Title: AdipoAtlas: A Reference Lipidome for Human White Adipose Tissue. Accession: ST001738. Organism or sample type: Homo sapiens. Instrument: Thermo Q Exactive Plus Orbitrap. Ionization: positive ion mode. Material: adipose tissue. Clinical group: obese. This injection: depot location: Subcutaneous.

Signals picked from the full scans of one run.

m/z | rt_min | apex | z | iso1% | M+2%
139.112 | 0.38 | 2.2e6 | - | - | -
143.143 | 0.39 | 5.8e6 | - | - | -
224.063 | 0.39 | 3.9e6 | - | - | -
225.060 | 0.39 | 2.6e6 | - | - | -
127.112 | 0.39 | 2.0e6 | - | - | -
125.133 | 0.40 | 2.1e6 | - | - | -
225.061 | 0.44 | 2.2e6 | - | - | -
109.102 | 0.46 | 3.4e6 | - | - | -
143.143 | 0.47 | 6.0e6 | - | - | -
123.117 | 0.47 | 5.7e6 | - | - | -
297.082 | 0.47 | 5.4e6 | - | - | -
224.063 | 0.47 | 4.2e6 | - | - | -
158.027 | 0.48 | 4.2e7 | - | - | -
216.086 | 0.49 | 2.0e7 | 1 | 12 | -
215.089 | 0.49 | 2.7e6 | - | - | -
210.058 | 0.49 | 2.2e6 | - | - | -
102.092 | 0.50 | 3.0e7 | 1 | 7 | -
144.138 | 0.50 | 2.5e7 | - | - | -
114.092 | 0.50 | 2.3e7 | 1 | 6 | -
172.133 | 0.50 | 2.1e7 | - | - | -
198.185 | 0.50 | 1.6e7 | 1 | 16 | -
116.107 | 0.50 | 9.3e6 | - | - | -
142.123 | 0.50 | 8.8e6 | - | - | -
171.149 | 0.50 | 7.5e6 | 1 | 11 | -
128.107 | 0.50 | 7.0e6 | - | - | -
213.160 | 0.50 | 6.5e6 | - | - | -
169.134 | 0.50 | 6.3e6 | - | - | -
100.076 | 0.50 | 6.0e6 | - | - | -
233.915 | 0.50 | 5.8e6 | - | - | -
118.087 | 0.50 | 5.7e6 | - | - | -
235.913 | 0.50 | 5.5e6 | - | - | -
174.149 | 0.50 | 5.3e6 | - | - | -
227.175 | 0.50 | 5.0e6 | - | - | -
154.123 | 0.50 | 4.7e6 | - | - | -
130.123 | 0.50 | 4.6e6 | - | - | -
127.087 | 0.50 | 4.4e6 | - | - | -
129.102 | 0.50 | 4.3e6 | - | - | -
184.170 | 0.50 | 4.0e6 | - | - | -
113.108 | 0.50 | 3.3e6 | - | - | -
197.129 | 0.50 | 3.0e6 | - | - | -
